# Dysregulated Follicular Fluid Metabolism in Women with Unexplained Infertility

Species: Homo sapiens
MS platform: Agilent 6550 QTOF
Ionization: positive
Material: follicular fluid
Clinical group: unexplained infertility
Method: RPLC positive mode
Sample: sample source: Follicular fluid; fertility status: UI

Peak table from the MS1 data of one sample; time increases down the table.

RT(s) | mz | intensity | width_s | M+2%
1263 | 218.0218 | 4.5e2 | 35 | -
1263 | 161.0382 | 4.0e2 | 9 | -
1263 | 252.7989 | 3.4e2 | 12 | -
1263 | 181.1206 | 3.3e2 | 11 | -
1263 | 145.0003 | 3.1e2 | 18 | -
1264 | 163.0728 | 8.4e2 | 28 | -
1264 | 160.0522 | 6.0e2 | 54 | -
1264 | 190.9303 | 4.8e2 | 25 | -
1264 | 238.0564 | 4.1e2 | 6 | -
1264 | 542.5905 | 4.1e2 | 21 | -
1264 | 255.0451 | 3.8e2 | 21 | -
1264 | 436.3391 | 3.7e2 | 24 | -
1266 | 114.0629 | 6.2e2 | 58 | -
1266 | 195.0360 | 5.5e2 | 53 | -
1266 | 199.0931 | 5.2e2 | 124 | -
1266 | 124.0751 | 3.9e2 | 6 | -
1266 | 202.9985 | 3.8e2 | 10 | -
1267 | 145.0386 | 6.5e2 | 26 | -
1267 | 252.1075 | 6.0e2 | 120 | -
1267 | 128.0691 | 5.9e2 | 54 | -
1267 | 254.8218 | 4.9e2 | 104 | -
1267 | 158.1523 | 3.7e2 | 9 | -
1268 | 157.0686 | 5.3e2 | 21 | -
1270 | 159.0760 | 7.4e2 | 89 | -
1270 | 197.0305 | 7.0e2 | 21 | -
1270 | 235.0941 | 6.4e2 | 18 | -
1270 | 165.0532 | 4.4e2 | 33 | -
1270 | 147.1147 | 4.4e2 | 10 | -
1270 | 140.0341 | 3.7e2 | 15 | -
1270 | 261.1288 | 3.5e2 | 9 | -
1270 | 209.1531 | 3.2e2 | 7 | -
1270 | 188.0895 | 2.8e2 | 10 | -
1271 | 137.0649 | 8.6e2 | 9 | -
1271 | 167.0689 | 6.7e2 | 70 | -
1271 | 191.0807 | 4.3e2 | 7 | -
1271 | 177.1266 | 4.2e2 | 10 | -
1271 | 211.0561 | 3.3e2 | 12 | -
1272 | 161.0583 | 6.0e2 | 26 | -
1272 | 133.0649 | 5.1e2 | 32 | -
1272 | 133.9744 | 4.5e2 | 19 | -
1272 | 175.0173 | 4.1e2 | 12 | -
1272 | 199.9997 | 3.8e2 | 10 | -
1272 | 166.0867 | 3.8e2 | 12 | -
1273 | 331.2241 | 4.4e2 | 83 | -
1273 | 419.3128 | 3.7e2 | 27 | -
1274 | 166.0497 | 6.2e2 | 55 | -
1274 | 164.0705 | 3.3e2 | 9 | -
1275 | 147.0445 | 1.4e3 | 63 | -
1275 | 310.7578 | 6.1e2 | 120 | -
1275 | 201.0998 | 4.1e2 | 28 | -
1275 | 146.9937 | 3.7e2 | 40 | -
1275 | 134.8858 | 3.1e2 | 13 | -
1277 | 365.1031 | 5.5e2 | 74 | -
1277 | 238.0597 | 5.4e2 | 12 | -
1277 | 267.0769 | 4.1e2 | 39 | -
1277 | 197.0786 | 3.7e2 | 18 | -
1278 | 145.0647 | 8.9e2 | 7 | -
1278 | 126.0548 | 5.0e2 | 20 | -
1278 | 117.9937 | 3.9e2 | 13 | -
1278 | 245.0982 | 3.5e2 | 9 | -
1278 | 150.0257 | 2.8e2 | 8 | -
1278 | 211.0211 | 2.7e2 | 14 | -
1279 | 151.0391 | 6.9e2 | 13 | -
1279 | 192.8437 | 6.7e2 | 24 | -
1279 | 102.0542 | 4.8e2 | 16 | -
1279 | 360.7025 | 4.6e2 | 13 | -
1279 | 151.0489 | 4.3e2 | 30 | -
1279 | 103.0534 | 4.1e2 | 12 | -
1279 | 161.0698 | 4.0e2 | 8 | -
1279 | 112.9769 | 3.8e2 | 13 | -
1280 | 190.9304 | 5.3e2 | 12 | -
1280 | 202.1786 | 5.1e2 | 53 | -
1280 | 174.0552 | 4.8e2 | 44 | -
1280 | 181.1213 | 4.3e2 | 21 | -
1280 | 161.0375 | 4.2e2 | 25 | -
1280 | 244.1033 | 4.1e2 | 36 | -
1282 | 123.0431 | 6.4e2 | 33 | -
1282 | 171.0589 | 5.5e2 | 8 | -
1282 | 101.0786 | 4.7e2 | 31 | -
1282 | 259.0563 | 4.0e2 | 35 | -
1282 | 178.0711 | 3.0e2 | 12 | -
1283 | 251.1990 | 3.6e2 | 12 | -
1284 | 146.0908 | 5.1e2 | 96 | -
1284 | 434.8546 | 3.8e2 | 15 | -
1284 | 163.1119 | 3.8e2 | 19 | -
1284 | 476.6172 | 3.2e2 | 12 | -
1284 | 208.1315 | 2.7e2 | 14 | -
1285 | 125.0696 | 7.3e2 | 24 | -
1286 | 163.0728 | 8.5e2 | 82 | -
1286 | 142.9821 | 7.0e2 | 32 | -
1286 | 130.0851 | 5.5e2 | 14 | -
1286 | 196.8634 | 4.5e2 | 27 | -
1286 | 145.0383 | 4.4e2 | 11 | -
1287 | 127.0368 | 1.4e3 | 26 | -
1287 | 108.0671 | 1.3e3 | 16 | -
1287 | 153.0593 | 6.4e2 | 24 | -
1287 | 127.5561 | 4.7e2 | 38 | -
1287 | 134.0607 | 3.9e2 | 7 | -
1287 | 255.0462 | 3.7e2 | 21 | -
1289 | 155.1059 | 6.5e2 | 60 | -
1289 | 211.0918 | 3.7e2 | 33 | -
1289 | 192.9274 | 3.7e2 | 23 | -
1289 | 193.0471 | 3.5e2 | 8 | -
1289 | 172.9888 | 2.5e2 | 8 | -
1290 | 225.1099 | 6.0e2 | 64 | -
1290 | 240.0824 | 5.1e2 | 22 | -
1290 | 173.9974 | 4.4e2 | 12 | -
1290 | 129.1009 | 4.3e2 | 46 | -
1290 | 237.0597 | 4.3e2 | 11 | -
1290 | 112.9689 | 3.8e2 | 6 | -
1292 | 102.0543 | 4.4e2 | 5 | -
1292 | 207.0785 | 3.9e2 | 22 | -
1292 | 147.1153 | 3.1e2 | 10 | -
1293 | 174.1115 | 6.0e2 | 182 | -
1293 | 201.0998 | 5.7e2 | 6 | -
1293 | 143.1056 | 5.4e2 | 19 | -
1293 | 193.0836 | 4.0e2 | 12 | -
1294 | 125.0593 | 1.0e3 | 76 | -
1294 | 149.0652 | 9.2e2 | 41 | -
1294 | 137.0413 | 6.1e2 | 6 | -
1294 | 218.0206 | 4.0e2 | 18 | -
1294 | 540.5920 | 3.8e2 | 25 | -
1294 | 360.7019 | 3.2e2 | 12 | -
1294 | 140.0334 | 3.1e2 | 15 | -
1295 | 132.9002 | 3.1e2 | 7 | -
1296 | 120.0881 | 7.5e2 | 16 | -
1296 | 145.0680 | 6.7e2 | 28 | -
1296 | 181.0834 | 6.5e2 | 62 | -
1297 | 179.1056 | 6.9e2 | 21 | -
1297 | 155.0691 | 4.5e2 | 21 | -
1297 | 215.0872 | 4.4e2 | 18 | -
1297 | 261.1292 | 4.4e2 | 18 | -
1297 | 165.0582 | 4.1e2 | 8 | -
1298 | 162.0533 | 7.9e2 | 44 | -
1298 | 171.0610 | 6.3e2 | 44 | -
1298 | 137.1319 | 5.9e2 | 54 | -
1298 | 189.9707 | 5.5e2 | 64 | -
1298 | 197.0786 | 4.7e2 | 16 | -
1298 | 133.9276 | 3.9e2 | 41 | -
1298 | 205.0830 | 3.6e2 | 16 | -
1301 | 161.0598 | 6.2e2 | 23 | -
1301 | 188.0672 | 3.9e2 | 18 | -
1301 | 243.9237 | 3.7e2 | 27 | -
1301 | 268.1521 | 3.6e2 | 17 | -
1302 | 181.0621 | 6.9e2 | 67 | -
1302 | 241.0475 | 6.1e2 | 45 | -
1303 | 146.9943 | 5.8e2 | 33 | -
1303 | 147.0234 | 4.0e2 | 11 | -
1305 | 153.0569 | 5.9e2 | 30 | -
1305 | 192.9277 | 4.1e2 | 8 | -
1305 | 142.9816 | 4.0e2 | 9 | -
1305 | 165.0636 | 3.5e2 | 12 | -
1306 | 436.3380 | 4.0e2 | 15 | -
1306 | 198.8602 | 3.3e2 | 30 | -
1306 | 139.9866 | 3.2e2 | 19 | -
1306 | 197.1160 | 3.1e2 | 13 | -
1306 | 211.0578 | 2.9e2 | 7 | -
1307 | 148.0430 | 4.6e2 | 14 | -
1307 | 150.0556 | 4.5e2 | 13 | -
1307 | 370.3525 | 3.0e2 | 8 | -
1308 | 146.0691 | 6.3e2 | 27 | -
1308 | 144.0641 | 6.2e2 | 37 | -
1308 | 255.0456 | 5.6e2 | 10 | -
1308 | 120.1018 | 4.9e2 | 12 | -
1308 | 251.1995 | 4.2e2 | 18 | -
1308 | 151.0403 | 4.0e2 | 12 | -
1308 | 191.0800 | 3.2e2 | 11 | -
1308 | 244.1038 | 3.1e2 | 9 | -
1308 | 184.0655 | 2.9e2 | 8 | -
1309 | 175.1164 | 6.3e2 | 54 | -
1309 | 141.9581 | 5.3e2 | 73 | -
1309 | 253.1066 | 4.4e2 | 18 | -
1309 | 126.0544 | 4.4e2 | 22 | -
1309 | 198.0923 | 3.9e2 | 45 | -
1309 | 126.0650 | 3.7e2 | 17 | -
1309 | 178.0718 | 3.6e2 | 22 | -
1309 | 312.7733 | 3.1e2 | 9 | -
1310 | 171.1097 | 5.6e2 | 7 | -
1310 | 109.0282 | 5.6e2 | 37 | -
1310 | 540.5921 | 3.6e2 | 12 | -
1310 | 161.0949 | 3.5e2 | 10 | -
1312 | 123.0432 | 6.0e2 | 25 | -
1312 | 175.0739 | 3.7e2 | 11 | -
1312 | 419.3123 | 3.5e2 | 15 | -
1312 | 160.0951 | 3.2e2 | 20 | -
1312 | 372.7345 | 3.1e2 | 12 | -
1313 | 120.0478 | 9.8e2 | 161 | -
1313 | 162.0631 | 5.7e2 | 9 | -
1313 | 148.0395 | 5.7e2 | 17 | -
1313 | 128.0667 | 5.1e2 | 13 | -
1313 | 209.1147 | 4.0e2 | 32 | -
1313 | 482.6334 | 3.7e2 | 47 | -
1313 | 223.1302 | 3.4e2 | 14 | -
1313 | 175.0163 | 3.2e2 | 10 | -
1313 | 147.1148 | 2.5e2 | 11 | -
1313 | 225.1475 | 2.4e2 | 8 | -
1314 | 135.0531 | 1.6e3 | 282 | -
1314 | 176.0379 | 9.1e2 | 12 | -
1314 | 174.0552 | 3.8e2 | 12 | -
1314 | 169.1214 | 3.8e2 | 41 | -
1314 | 173.9977 | 2.8e2 | 10 | -
1314 | 143.0832 | 2.3e2 | 8 | -
1316 | 114.0624 | 5.7e2 | 19 | -
1316 | 137.1320 | 4.6e2 | 11 | -
1316 | 418.6589 | 4.3e2 | 28 | -
1316 | 165.0521 | 4.2e2 | 13 | -
1316 | 255.1047 | 4.1e2 | 21 | -
1316 | 240.0816 | 4.0e2 | 8 | -
1316 | 192.9275 | 3.5e2 | 11 | -
1316 | 326.2927 | 3.5e2 | 16 | -
1316 | 231.0834 | 3.5e2 | 22 | -
1316 | 314.7760 | 2.7e2 | 6 | -
1317 | 197.0304 | 5.2e2 | 54 | -
1317 | 206.9850 | 5.1e2 | 25 | -
1317 | 208.1320 | 4.3e2 | 24 | -
1317 | 281.2459 | 4.2e2 | 13 | -
1317 | 134.0688 | 3.8e2 | 17 | -
1317 | 127.5564 | 3.6e2 | 23 | -
1317 | 154.1312 | 3.1e2 | 14 | -
1317 | 166.0877 | 3.0e2 | 9 | -
1318 | 163.1114 | 4.8e2 | 29 | -
1318 | 200.0000 | 4.3e2 | 11 | -
1318 | 484.6314 | 4.0e2 | 37 | -
1318 | 434.8555 | 3.7e2 | 26 | -
1318 | 430.6902 | 3.7e2 | 15 | -
1319 | 137.0665 | 1.3e3 | 20 | -
1319 | 370.7157 | 3.5e2 | 12 | -
1320 | 238.0571 | 5.6e2 | 12 | -
1320 | 191.1051 | 4.7e2 | 19 | -
1320 | 165.0571 | 4.3e2 | 9 | -
1321 | 146.0614 | 8.0e2 | 21 | -
1321 | 215.0879 | 4.8e2 | 23 | -
1323 | 167.0719 | 4.7e2 | 13 | -
1323 | 265.0599 | 4.3e2 | 20 | -
1323 | 267.0759 | 3.9e2 | 11 | -
1324 | 128.1064 | 5.7e2 | 29 | -
1324 | 109.0280 | 4.6e2 | 9 | -
1324 | 102.0543 | 4.6e2 | 48 | -
1324 | 179.1058 | 4.3e2 | 16 | -
1325 | 133.0654 | 4.9e2 | 17 | -
1325 | 156.0327 | 3.3e2 | 14 | -
1327 | 198.0551 | 5.0e2 | 15 | -
1327 | 281.2464 | 4.6e2 | 14 | -
1327 | 130.0850 | 4.4e2 | 9 | -
1327 | 161.0938 | 4.3e2 | 27 | -
1328 | 436.3391 | 3.1e2 | 14 | -
1328 | 169.0487 | 2.9e2 | 17 | -
1329 | 145.0380 | 7.9e2 | 67 | -
1329 | 370.3527 | 4.8e2 | 48 | -
1329 | 182.0650 | 3.8e2 | 14 | -
1330 | 134.0601 | 5.6e2 | 47 | -
1330 | 147.0224 | 4.1e2 | 11 | -
1330 | 370.7138 | 2.7e2 | 14 | -
1331 | 147.0445 | 1.4e3 | 45 | -
1331 | 241.0467 | 6.6e2 | 23 | -
1331 | 128.0686 | 5.8e2 | 41 | -
1331 | 362.6981 | 4.5e2 | 36 | -
1331 | 207.0788 | 4.4e2 | 40 | -
1331 | 279.1568 | 3.5e2 | 11 | -
1331 | 107.5446 | 2.7e2 | 9 | -
1332 | 162.0539 | 6.9e2 | 50 | -
1332 | 147.1148 | 4.4e2 | 9 | -
1332 | 482.6336 | 4.0e2 | 16 | -
1332 | 140.0340 | 3.9e2 | 22 | -
1332 | 173.9977 | 3.1e2 | 10 | -
1334 | 120.0884 | 7.7e2 | 34 | -
1334 | 240.0547 | 5.4e2 | 28 | -
1334 | 259.0573 | 3.9e2 | 39 | -
1336 | 205.0463 | 2.7e2 | 11 | -
1337 | 159.0762 | 8.6e2 | 52 | -
1337 | 146.0673 | 5.6e2 | 18 | -
1337 | 254.8219 | 4.9e2 | 14 | -
1337 | 215.0846 | 3.3e2 | 7 | -
1339 | 115.0745 | 5.9e2 | 21 | -
1339 | 237.0636 | 4.8e2 | 9 | -
1340 | 173.0578 | 5.6e2 | 39 | -
1341 | 145.0664 | 8.4e2 | 25 | -
1341 | 193.0833 | 5.6e2 | 22 | -
1341 | 205.0829 | 4.5e2 | 45 | -
1341 | 142.9827 | 4.0e2 | 23 | -
1341 | 231.0831 | 3.7e2 | 24 | -
1342 | 192.9277 | 5.2e2 | 13 | -
1342 | 155.1066 | 4.2e2 | 22 | -
1342 | 178.1212 | 3.7e2 | 9 | -
1342 | 334.1038 | 3.3e2 | 21 | -
1343 | 434.8548 | 4.9e2 | 13 | -
1344 | 147.1158 | 4.6e2 | 14 | -
1344 | 191.0802 | 3.6e2 | 23 | -
1346 | 202.0440 | 3.2e2 | 18 | -
1346 | 436.3387 | 2.9e2 | 12 | -
1348 | 227.0739 | 6.4e2 | 11 | -
1348 | 129.0680 | 6.2e2 | 17 | -
1348 | 130.0855 | 5.0e2 | 13 | -
1348 | 225.1085 | 4.2e2 | 16 | -
1348 | 198.0910 | 3.7e2 | 12 | -
1350 | 187.0619 | 8.2e2 | 45 | -
1350 | 162.0642 | 6.1e2 | 18 | -
1350 | 205.0501 | 3.8e2 | 11 | -
1350 | 160.0953 | 3.3e2 | 20 | -
1351 | 127.0482 | 5.5e2 | 11 | -
1351 | 143.1062 | 5.2e2 | 27 | -
1351 | 188.0684 | 3.9e2 | 16 | -
1351 | 101.0594 | 3.6e2 | 8 | -
1352 | 165.0624 | 5.5e2 | 18 | -
1352 | 365.1032 | 4.2e2 | 16 | -
1352 | 156.1371 | 3.0e2 | 17 | -
1353 | 125.0963 | 8.8e2 | 27 | -
1353 | 151.0383 | 4.5e2 | 23 | -
1353 | 143.0819 | 4.5e2 | 38 | -
1353 | 199.9998 | 4.0e2 | 26 | -
1353 | 178.0720 | 3.1e2 | 13 | -
1353 | 372.7344 | 3.1e2 | 15 | -
1354 | 120.1006 | 5.2e2 | 13 | -
1354 | 112.9771 | 4.6e2 | 10 | -
1354 | 190.0496 | 3.2e2 | 10 | -
1354 | 196.8626 | 3.2e2 | 17 | -
1354 | 183.0123 | 2.8e2 | 10 | -
1355 | 161.0581 | 7.3e2 | 56 | -
1355 | 420.6572 | 3.7e2 | 15 | -
1355 | 243.9226 | 3.1e2 | 6 | -
1359 | 148.0427 | 5.0e2 | 13 | -
1359 | 360.7019 | 4.5e2 | 40 | -
1359 | 182.0643 | 4.2e2 | 11 | -
1359 | 151.0495 | 4.1e2 | 11 | -
1359 | 129.1007 | 4.1e2 | 25 | -
1359 | 206.9854 | 3.3e2 | 14 | -
1359 | 419.3110 | 2.6e2 | 10 | -
1361 | 146.0610 | 9.3e2 | 27 | -
1361 | 149.0688 | 8.1e2 | 10 | -
1361 | 207.0996 | 5.4e2 | 198 | -
1361 | 107.5443 | 4.6e2 | 13 | -
1361 | 164.0511 | 4.3e2 | 24 | -
1361 | 418.6600 | 3.9e2 | 33 | -
1362 | 149.1304 | 3.9e2 | 13 | -
1363 | 120.0519 | 6.7e2 | 14 | -
1363 | 146.0908 | 4.7e2 | 60 | -
1363 | 281.2463 | 3.9e2 | 15 | -
1363 | 223.0930 | 3.6e2 | 12 | -
1363 | 252.7989 | 3.2e2 | 19 | -
1364 | 237.0608 | 7.4e2 | 23 | -
1364 | 120.0888 | 6.8e2 | 12 | -
1364 | 207.0784 | 5.2e2 | 24 | -
1365 | 125.0594 | 8.1e2 | 23 | -
1365 | 199.0951 | 5.4e2 | 10 | -
1365 | 240.0524 | 4.5e2 | 30 | -
1365 | 215.0875 | 4.5e2 | 34 | -
1365 | 147.0227 | 4.1e2 | 30 | -
1365 | 654.4891 | 2.9e2 | 12 | -
1366 | 145.0651 | 6.2e2 | 19 | -
1366 | 102.0546 | 4.5e2 | 19 | -
1366 | 268.0043 | 2.7e2 | 8 | -
1366 | 198.1220 | 2.7e2 | 13 | -
1367 | 268.1525 | 4.2e2 | 55 | -
1367 | 267.0784 | 3.5e2 | 29 | -
1367 | 245.1011 | 3.2e2 | 24 | -
1367 | 243.9238 | 3.1e2 | 11 | -
1373 | 137.0417 | 5.1e2 | 14 | -
1373 | 211.0889 | 4.4e2 | 30 | -
1373 | 184.0275 | 2.9e2 | 11 | -
1375 | 162.0579 | 4.1e2 | 10 | -
